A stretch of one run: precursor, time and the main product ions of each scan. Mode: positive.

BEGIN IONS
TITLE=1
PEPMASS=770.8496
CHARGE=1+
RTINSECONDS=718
226.9513 999
158.9640 581
90.9771 413
362.9261 157
430.9138 61
294.9380 31
309.2725 13
309.2248 11
END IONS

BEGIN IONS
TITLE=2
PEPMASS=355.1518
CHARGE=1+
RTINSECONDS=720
355.1512 999
142.9382 339
90.9772 177
82.9455 107
309.2971 69
158.9648 60
END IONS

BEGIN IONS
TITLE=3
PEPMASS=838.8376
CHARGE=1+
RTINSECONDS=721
226.9513 999
158.9640 614
90.9771 424
362.9259 212
430.9136 125
294.9378 33
309.3089 27
549.5005 19
775.6093 18
165.2080 15
END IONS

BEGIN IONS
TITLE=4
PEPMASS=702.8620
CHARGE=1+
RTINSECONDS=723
226.9513 999
158.9640 589
90.9771 430
362.9262 130
294.9385 27
430.9126 23
END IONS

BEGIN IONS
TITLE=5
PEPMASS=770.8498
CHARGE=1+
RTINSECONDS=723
226.9513 999
158.9640 574
90.9771 461
362.9262 140
430.9141 51
294.9395 19
426.4333 14
727.3911 12
250.7418 11
498.8965 11
END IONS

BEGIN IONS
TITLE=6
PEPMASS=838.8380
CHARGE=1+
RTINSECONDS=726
226.9512 999
158.9640 533
90.9771 383
362.9258 213
430.9143 111
294.9392 48
801.9289 16
398.4813 16
774.1115 15
456.6924 14
END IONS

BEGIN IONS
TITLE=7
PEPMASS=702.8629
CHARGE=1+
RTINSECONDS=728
226.9514 999
158.9641 613
90.9772 494
362.9261 119
294.9389 41
430.9123 23
309.3113 11
END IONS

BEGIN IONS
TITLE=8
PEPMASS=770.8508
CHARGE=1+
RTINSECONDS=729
226.9514 999
158.9641 538
90.9771 464
362.9263 145
430.9125 72
294.9401 38
231.1173 14
91.9463 13
472.2686 11
218.1328 11
END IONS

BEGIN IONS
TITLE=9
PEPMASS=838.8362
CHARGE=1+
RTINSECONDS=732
226.9512 999
158.9640 601
90.9771 420
362.9254 188
430.9147 144
294.9374 50
680.7446 19
309.3397 19
262.7339 15
390.4291 15
END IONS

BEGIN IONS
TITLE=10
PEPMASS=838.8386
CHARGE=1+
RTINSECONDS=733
226.9515 999
158.9641 633
90.9771 403
362.9267 213
430.9128 113
294.9366 33
498.8994 18
517.9176 16
681.0302 16
91.9468 15
END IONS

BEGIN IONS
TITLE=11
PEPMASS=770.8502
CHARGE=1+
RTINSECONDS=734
226.9514 999
158.9641 531
90.9772 457
362.9263 161
430.9141 68
294.9390 33
END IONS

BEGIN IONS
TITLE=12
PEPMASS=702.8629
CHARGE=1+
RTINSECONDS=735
226.9514 999
158.9641 599
90.9771 493
362.9262 163
294.9382 47
430.9146 40
END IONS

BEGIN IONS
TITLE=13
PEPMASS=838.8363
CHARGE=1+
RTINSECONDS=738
226.9513 999
158.9640 632
90.9771 433
362.9263 202
430.9131 127
294.9390 41
247.8486 17
91.9466 16
672.6508 16
381.1463 16
END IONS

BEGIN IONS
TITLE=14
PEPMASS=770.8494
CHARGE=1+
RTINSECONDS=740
226.9514 999
158.9641 572
90.9772 420
362.9270 143
430.9131 57
294.9395 36
END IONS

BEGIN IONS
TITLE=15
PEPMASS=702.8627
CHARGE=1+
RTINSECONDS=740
226.9514 999
158.9641 588
90.9772 470
362.9262 146
294.9390 45
430.9122 39
END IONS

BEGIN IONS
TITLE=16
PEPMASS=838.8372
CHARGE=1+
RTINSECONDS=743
226.9514 999
158.9641 609
90.9771 388
362.9261 184
430.9136 103
294.9388 54
363.1436 13
END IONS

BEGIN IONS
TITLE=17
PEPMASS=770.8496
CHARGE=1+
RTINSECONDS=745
226.9513 999
158.9640 578
90.9771 449
362.9257 155
430.9145 63
294.9387 22
213.0404 10
END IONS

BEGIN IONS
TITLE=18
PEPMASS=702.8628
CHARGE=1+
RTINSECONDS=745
226.9513 999
158.9640 615
90.9771 461
362.9261 146
294.9380 42
430.9139 23
END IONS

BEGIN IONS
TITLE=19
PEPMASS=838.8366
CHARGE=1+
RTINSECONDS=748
226.9513 999
158.9640 561
90.9771 351
362.9255 142
430.9130 97
294.9385 36
404.2053 16
737.9804 14
214.1228 13
108.8618 11
END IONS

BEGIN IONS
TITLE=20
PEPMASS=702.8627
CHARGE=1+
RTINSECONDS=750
226.9514 999
158.9640 605
90.9771 443
362.9263 135
294.9378 36
430.9152 30
END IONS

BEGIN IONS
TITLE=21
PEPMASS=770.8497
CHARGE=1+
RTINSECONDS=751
226.9513 999
158.9640 586
90.9771 429
362.9254 154
430.9129 59
294.9394 32
309.3295 14
END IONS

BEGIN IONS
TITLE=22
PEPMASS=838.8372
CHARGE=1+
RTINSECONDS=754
226.9513 999
158.9640 556
90.9771 381
362.9265 208
430.9133 111
294.9395 31
536.2541 14
498.8979 14
297.0038 13
304.0455 13
END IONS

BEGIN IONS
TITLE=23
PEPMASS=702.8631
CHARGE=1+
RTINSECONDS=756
226.9514 999
158.9640 579
90.9771 469
362.9261 135
294.9384 42
430.9148 27
END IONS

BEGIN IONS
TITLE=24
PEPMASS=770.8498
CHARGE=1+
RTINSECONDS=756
226.9513 999
158.9640 513
90.9771 426
362.9265 134
430.9141 51
294.9380 39
END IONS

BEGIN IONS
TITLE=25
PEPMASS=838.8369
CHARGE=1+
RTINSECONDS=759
226.9514 999
158.9640 536
90.9771 362
362.9262 186
430.9134 126
294.9385 52
538.7195 12
264.2311 11
538.3130 11
77.1122 11
END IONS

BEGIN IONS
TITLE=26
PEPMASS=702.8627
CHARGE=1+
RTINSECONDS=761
226.9513 999
158.9640 611
90.9771 444
362.9260 139
294.9388 38
430.9119 28
END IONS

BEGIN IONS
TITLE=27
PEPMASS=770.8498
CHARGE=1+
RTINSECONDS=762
226.9513 999
158.9641 601
90.9771 468
362.9265 158
430.9138 49
294.9385 32
END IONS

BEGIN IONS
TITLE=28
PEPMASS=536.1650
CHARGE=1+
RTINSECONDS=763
299.0614 999
281.0507 278
149.0448 259
167.0553 237
195.9705 200
263.9576 200
344.9762 130
415.0365 106
331.9449 89
239.0946 80
END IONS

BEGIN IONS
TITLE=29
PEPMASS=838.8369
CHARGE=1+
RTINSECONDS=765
226.9513 999
158.9639 590
90.9771 373
362.9258 194
430.9133 123
294.9390 40
84.0963 11
84.9172 10
END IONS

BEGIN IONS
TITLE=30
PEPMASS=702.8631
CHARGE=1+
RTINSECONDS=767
226.9514 999
158.9641 591
90.9771 451
362.9261 140
294.9384 30
430.9129 29
END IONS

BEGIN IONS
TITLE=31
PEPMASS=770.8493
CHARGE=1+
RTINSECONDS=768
226.9513 999
158.9640 539
90.9771 459
362.9257 134
430.9151 56
294.9387 26
409.0172 10
END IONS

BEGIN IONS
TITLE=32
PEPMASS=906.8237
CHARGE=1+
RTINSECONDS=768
226.9514 999
158.9641 502
90.9772 373
362.9265 135
430.9138 120
294.9389 32
134.8975 17
134.8283 16
END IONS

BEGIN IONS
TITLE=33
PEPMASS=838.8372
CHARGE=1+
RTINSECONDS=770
226.9513 999
158.9640 569
90.9771 381
362.9257 191
430.9125 124
294.9386 41
799.6507 12
452.0203 11
516.9626 11
361.7486 10
END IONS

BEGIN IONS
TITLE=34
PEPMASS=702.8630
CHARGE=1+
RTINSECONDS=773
226.9513 999
158.9640 588
90.9771 464
362.9260 148
430.9131 41
294.9386 35
END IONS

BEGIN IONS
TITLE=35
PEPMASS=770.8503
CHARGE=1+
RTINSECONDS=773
226.9514 999
158.9641 561
90.9771 441
362.9258 154
430.9145 63
294.9374 29
END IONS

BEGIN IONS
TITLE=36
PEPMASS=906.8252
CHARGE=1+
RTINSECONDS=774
226.9514 999
158.9640 587
90.9772 382
362.9262 147
430.9134 116
294.9397 31
498.8983 22
510.9228 22
321.7778 19
155.0869 19
END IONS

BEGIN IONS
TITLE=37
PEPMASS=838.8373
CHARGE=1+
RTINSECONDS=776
226.9514 999
158.9641 500
90.9772 382
362.9262 199
430.9130 124
294.9391 31
498.9001 20
91.9465 16
167.8451 10
END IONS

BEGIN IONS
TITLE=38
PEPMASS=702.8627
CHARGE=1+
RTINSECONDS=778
226.9514 999
158.9641 610
90.9771 452
362.9258 132
294.9388 34
430.9136 33
END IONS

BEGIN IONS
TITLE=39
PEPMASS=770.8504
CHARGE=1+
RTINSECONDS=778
226.9514 999
158.9640 605
90.9771 442
362.9262 167
430.9149 63
294.9385 20
END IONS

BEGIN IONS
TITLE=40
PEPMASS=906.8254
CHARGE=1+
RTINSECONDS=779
226.9514 999
158.9641 488
90.9771 378
362.9261 193
430.9128 120
294.9393 36
213.8955 19
598.4907 17
158.9273 16
117.9481 15
END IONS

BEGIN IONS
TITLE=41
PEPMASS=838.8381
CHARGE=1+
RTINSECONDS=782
226.9513 999
158.9640 540
90.9771 340
362.9260 197
430.9126 117
294.9396 38
498.8999 19
91.9526 12
798.2338 12
480.8633 12
END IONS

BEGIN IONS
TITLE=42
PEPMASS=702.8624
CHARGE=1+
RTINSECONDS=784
226.9513 999
158.9640 587
90.9771 453
362.9260 139
294.9386 36
430.9150 25
END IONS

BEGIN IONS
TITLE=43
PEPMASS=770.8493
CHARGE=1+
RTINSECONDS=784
226.9513 999
158.9640 570
90.9771 441
362.9260 170
430.9133 55
294.9395 41
END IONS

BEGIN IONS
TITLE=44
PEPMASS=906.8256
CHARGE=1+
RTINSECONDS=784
226.9514 999
158.9640 510
90.9771 382
362.9262 182
430.9132 111
294.9356 25
91.9463 22
837.2089 19
181.9130 18
887.4544 16
END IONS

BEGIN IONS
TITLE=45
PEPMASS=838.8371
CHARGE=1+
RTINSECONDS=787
226.9513 999
158.9640 577
90.9771 391
362.9259 187
430.9120 99
294.9385 22
498.8971 10
END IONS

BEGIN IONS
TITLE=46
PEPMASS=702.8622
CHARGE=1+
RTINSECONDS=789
226.9513 999
158.9640 641
90.9771 457
362.9263 148
294.9388 39
430.9124 28
END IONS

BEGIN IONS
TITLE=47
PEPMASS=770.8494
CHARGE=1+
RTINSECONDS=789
226.9513 999
158.9640 558
90.9771 416
362.9255 153
430.9138 60
294.9380 33
END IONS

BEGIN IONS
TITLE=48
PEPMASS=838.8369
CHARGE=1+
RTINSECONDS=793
226.9513 999
158.9640 581
90.9771 400
362.9259 179
430.9133 142
294.9390 33
426.7181 10
END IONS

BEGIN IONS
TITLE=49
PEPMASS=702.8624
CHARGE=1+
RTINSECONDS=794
226.9513 999
158.9640 596
90.9771 456
362.9260 143
294.9396 33
430.9135 30
END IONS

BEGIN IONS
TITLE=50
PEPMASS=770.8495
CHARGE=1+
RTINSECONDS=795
226.9512 999
158.9640 540
90.9771 424
362.9257 151
430.9137 57
294.9391 23
END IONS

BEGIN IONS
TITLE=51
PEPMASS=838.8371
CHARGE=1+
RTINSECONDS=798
226.9513 999
158.9640 541
90.9771 416
362.9260 181
430.9142 106
294.9401 28
91.9531 16
538.3287 12
176.9043 10
END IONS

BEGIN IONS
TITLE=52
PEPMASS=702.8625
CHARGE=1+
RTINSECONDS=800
226.9513 999
158.9639 601
90.9771 473
362.9259 145
430.9128 32
294.9391 30
END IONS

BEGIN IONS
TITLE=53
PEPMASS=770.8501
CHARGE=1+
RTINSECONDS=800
226.9513 999
158.9640 574
90.9771 473
362.9257 177
430.9135 64
294.9389 38
91.9466 13
END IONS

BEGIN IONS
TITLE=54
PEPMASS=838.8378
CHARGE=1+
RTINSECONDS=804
226.9514 999
158.9641 554
90.9771 379
362.9263 196
430.9136 136
294.9400 29
526.7473 10
END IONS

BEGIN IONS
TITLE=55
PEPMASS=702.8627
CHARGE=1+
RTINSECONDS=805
226.9514 999
158.9640 598
90.9771 486
362.9259 148
430.9122 34
294.9388 30
END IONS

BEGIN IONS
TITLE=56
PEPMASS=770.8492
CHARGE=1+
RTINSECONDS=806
226.9513 999
158.9640 580
90.9771 429
362.9255 157
430.9132 58
294.9386 28
END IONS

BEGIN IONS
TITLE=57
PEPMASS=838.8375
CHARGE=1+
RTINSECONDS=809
226.9513 999
158.9640 579
90.9771 408
362.9259 196
430.9129 122
294.9382 52
498.8994 13
775.5563 11
END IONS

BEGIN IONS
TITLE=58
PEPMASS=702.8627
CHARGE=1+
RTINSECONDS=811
226.9513 999
158.9640 576
90.9771 440
362.9260 145
294.9393 33
430.9148 20
END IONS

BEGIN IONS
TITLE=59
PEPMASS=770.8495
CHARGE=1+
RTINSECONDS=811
226.9513 999
158.9640 581
90.9771 419
362.9259 135
430.9126 60
294.9385 31
362.8832 11
END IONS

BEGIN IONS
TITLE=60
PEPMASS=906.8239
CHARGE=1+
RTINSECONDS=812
226.9514 999
158.9640 551
90.9771 408
362.9254 162
430.9135 94
294.9379 22
215.0411 19
389.3431 19
780.1559 18
826.4731 18
END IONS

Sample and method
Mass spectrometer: Q Exactive
Preparation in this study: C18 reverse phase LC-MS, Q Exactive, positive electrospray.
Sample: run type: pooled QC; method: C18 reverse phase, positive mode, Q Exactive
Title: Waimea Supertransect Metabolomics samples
